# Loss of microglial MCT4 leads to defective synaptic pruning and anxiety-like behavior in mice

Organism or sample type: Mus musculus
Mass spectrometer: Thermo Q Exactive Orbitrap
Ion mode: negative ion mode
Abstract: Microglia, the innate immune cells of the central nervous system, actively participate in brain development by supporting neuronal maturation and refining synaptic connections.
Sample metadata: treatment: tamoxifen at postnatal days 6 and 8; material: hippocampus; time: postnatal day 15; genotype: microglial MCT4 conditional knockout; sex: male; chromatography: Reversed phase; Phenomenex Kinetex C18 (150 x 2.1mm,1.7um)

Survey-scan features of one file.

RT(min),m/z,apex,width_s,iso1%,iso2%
0.59,487.074,3.2e5,2,-,-
0.59,228.063,2.6e5,4,-,-
0.59,693.118,1.5e5,1,-,-
0.59,493.108,1.4e5,1,-,-
0.59,694.101,1.2e5,1,-,-
0.59,323.077,1.2e5,2,-,-
0.59,241.059,1.2e5,3,-,-
0.60,89.023,3.5e7,2,-,-
0.60,166.017,3.3e5,3,10,-
0.60,328.058,1.0e5,3,-,-
0.60,96.968,8.9e6,3,-,-
0.61,78.957,1.7e6,2,-,-
0.62,217.002,3.2e5,2,6,-
0.62,73.028,1.2e5,4,-,-
0.62,168.027,1.1e5,2,-,-
0.63,189.003,1.6e6,1,6,-
0.63,117.018,7.9e5,2,-,-
0.63,71.012,6.3e5,1,-,-
0.63,83.023,6.0e5,14,4,-
0.63,379.015,6.0e5,1,-,-
0.63,94.979,5.1e5,2,-,-
0.63,161.008,5.1e5,1,-,-
0.63,288.929,2.5e5,1,-,-
0.63,202.986,2.2e5,2,-,-
0.63,99.007,1.6e5,2,-,-
0.63,286.981,1.4e5,1,-,-
0.63,141.016,1.4e5,2,-,-
0.63,174.991,1.2e5,2,-,-
0.63,160.976,1.1e5,2,-,-
0.63,314.018,8.0e5,1,-,-
0.63,74.023,7.9e5,1,-,-
0.63,221.059,3.7e5,1,8,-
0.63,472.054,1.8e5,1,-,-
0.63,117.054,1.3e5,2,-,-
0.63,103.002,1.2e5,2,-,-
0.63,181.028,1.1e5,1,-,-
0.63,221.029,1.1e5,2,-,-
0.63,277.032,1.1e5,1,-,-
0.64,179.055,7.4e6,2,6,1
0.64,225.061,1.5e6,2,8,-
0.64,214.048,5.0e5,2,-,-
0.64,221.983,4.5e5,2,-,-
0.64,161.044,4.0e5,2,7,-
0.64,215.032,2.3e5,2,-,-
0.64,431.091,1.8e5,1,-,-
0.64,124.006,1.9e8,1,0,4
0.64,145.060,2.8e7,2,5,1
0.64,249.021,9.6e6,2,4,9
0.64,125.009,4.2e6,2,-,-
0.64,239.077,3.8e6,2,7,-
0.64,104.034,3.5e6,2,3,4
0.64,102.054,3.4e6,1,4,-
0.64,499.051,3.0e6,1,12,15
0.64,127.050,2.0e6,2,6,-
0.64,79.956,1.9e6,2,-,-
0.64,125.005,1.4e6,2,-,-
0.64,624.065,1.3e6,1,16,20
0.64,74.023,1.2e6,2,2,-
0.64,749.080,1.1e6,1,-,-
0.64,270.076,7.3e5,2,8,-
0.64,874.095,7.2e5,1,-,-
0.64,125.003,6.1e5,2,-,-
0.64,304.070,4.9e5,2,-,-
0.64,374.036,3.5e5,2,-,-
0.64,751.076,3.5e5,1,-,-
0.64,472.013,3.0e5,1,-,-
0.64,131.045,2.9e5,2,-,-
0.64,146.058,2.3e5,2,-,-
0.64,876.091,2.2e5,1,-,-
0.64,325.125,1.9e5,2,21,-
0.64,597.028,1.4e5,1,-,-
0.64,411.983,1.2e5,1,-,-
0.64,346.998,1.0e5,2,-,-
0.65,118.049,1.5e6,2,4,-
0.65,99.018,1.2e5,19,-,-
0.65,100.998,1.0e5,1,-,-
0.66,218.102,1.5e6,1,10,-
0.66,505.105,6.1e5,1,-,-
0.66,630.120,4.3e5,1,-,-
0.66,131.081,1.6e5,2,-,-
0.66,174.087,1.2e5,2,-,-
0.66,511.160,8.6e5,1,13,-
0.66,636.175,3.8e5,1,22,-
0.66,181.071,2.8e5,2,-,-
0.66,181.049,2.7e5,1,-,-
0.66,364.091,2.6e5,2,12,-
0.66,380.091,1.6e5,1,-,-
0.66,767.244,1.2e5,1,-,-
0.66,151.060,1.2e5,1,-,-
0.66,189.087,1.1e5,1,-,-
0.67,88.039,2.7e7,2,0,-
0.67,130.061,1.8e7,1,4,-
0.67,261.131,1.2e6,1,-,-
0.67,386.146,8.5e5,1,12,4
0.67,89.042,8.4e5,2,11,-
0.67,392.201,5.4e5,1,-,-
0.67,255.076,5.4e5,1,-,-
0.67,310.125,3.9e5,1,12,-
0.67,112.050,2.7e5,2,-,-
0.67,517.215,2.1e5,1,-,-
0.67,654.340,2.1e5,1,-,-
0.67,648.284,1.9e5,1,-,-
0.67,276.131,1.7e5,1,-,-
0.67,131.058,1.7e5,2,-,-
0.67,283.113,1.6e5,2,-,-
0.67,523.270,1.4e5,1,-,-
0.67,407.200,1.2e5,1,-,-
0.67,642.230,1.1e5,1,-,-
0.67,228.038,1.1e5,2,-,-
0.67,114.055,7.9e5,1,-,-
0.67,157.035,3.6e5,1,-,-
0.68,154.061,1.0e6,3,7,-
0.68,277.058,2.0e5,2,-,-
0.68,98.023,1.3e5,8,-,-
0.68,163.060,1.2e5,2,-,-
0.68,100.021,1.1e5,1,-,-
0.69,239.114,6.3e5,1,11,-
0.69,225.099,3.7e5,1,9,-
0.69,209.029,1.2e5,4,-,-
0.69,151.025,9.9e5,2,5,-
0.69,147.029,2.9e5,4,6,-
0.70,135.030,7.2e6,2,5,-
0.70,267.073,5.4e6,2,11,-
0.70,173.008,2.8e6,2,7,-
0.70,129.018,2.7e6,2,5,1
0.70,99.007,2.5e6,2,4,-
0.70,243.062,1.8e6,2,9,-
0.70,180.066,1.6e6,1,-,-
0.70,111.007,1.6e6,2,6,-
0.70,142.997,1.6e6,2,6,1
0.70,112.987,1.3e6,2,-,-
0.70,226.996,1.1e6,2,8,34
0.70,71.012,1.1e6,2,-,-
0.70,116.070,9.6e5,2,5,-
0.70,316.034,7.5e5,2,12,-
0.70,111.018,6.1e5,2,5,-
0.70,304.078,6.0e5,2,9,-
0.70,347.025,5.4e5,2,14,-
0.70,85.028,5.3e5,2,-,-
0.70,145.013,5.1e5,2,6,-
0.70,242.078,4.9e5,2,9,-
0.70,233.030,4.1e5,2,8,-
0.70,148.042,3.8e5,2,4,-
0.70,219.014,3.3e5,2,-,-
0.70,270.986,3.1e5,2,-,-
0.70,121.028,2.7e5,2,-,-
0.70,383.046,2.6e5,2,-,-
0.70,322.089,2.4e5,2,-,-
0.70,237.025,2.0e5,2,-,-
0.70,441.089,1.9e5,1,-,-
0.70,101.023,1.7e5,4,-,-
0.70,282.084,1.5e5,1,-,-
0.70,337.088,1.4e5,2,-,-
0.70,288.996,1.1e5,2,-,-
0.70,124.987,1.1e5,2,-,-
0.70,130.086,1.0e6,3,6,-
0.70,205.035,2.3e5,2,6,-
0.71,96.968,2.0e6,3,-,-
0.71,241.011,1.1e5,3,-,-
0.72,116.927,7.5e5,6,-,-
0.72,71.012,6.1e5,2,-,-
0.72,78.957,4.7e5,5,-,-
0.72,89.023,8.8e5,3,-,-
0.72,94.979,7.4e5,4,-,-
0.72,90.970,1.3e5,2,-,-
0.72,174.991,1.2e5,4,-,-
0.73,160.976,1.1e5,4,-,-
0.74,202.987,2.0e5,6,-,-
0.74,162.959,1.9e5,1,-,-
0.74,100.984,1.5e5,2,-,-
0.74,152.043,1.2e5,4,-,-
0.74,168.027,1.1e5,2,-,-
0.75,145.097,3.9e5,5,5,-
0.75,206.928,1.6e5,2,-,-
0.75,190.954,1.5e5,2,-,-
0.75,218.949,1.0e5,2,-,-
0.75,178.933,1.0e5,2,-,-
0.76,141.016,6.0e6,2,-,-
0.76,99.005,6.5e5,6,-,-
0.76,84.989,4.6e5,3,-,-
0.76,234.923,1.6e5,2,-,-
0.76,166.993,1.6e5,3,-,-
0.76,128.979,1.4e5,3,-,-
0.76,248.939,1.4e5,2,-,-
0.77,156.990,2.2e6,1,-,-
0.77,181.008,1.4e5,4,-,-
0.77,262.955,1.1e5,3,-,-
0.78,112.984,1.7e6,7,2,1
0.78,194.988,1.2e5,4,-,-
0.79,127.000,6.8e6,4,3,1
0.79,209.004,3.4e5,4,5,-
0.79,196.982,1.2e5,5,-,-
0.79,141.016,1.3e7,3,5,1
0.79,156.990,7.3e6,2,-,-
0.79,238.993,6.4e5,3,6,8
0.79,223.019,6.1e5,3,6,-
0.79,320.997,5.9e5,3,8,8
0.79,322.955,5.0e5,3,6,12
0.79,306.981,4.4e5,3,9,8
0.79,224.978,4.0e5,4,5,7
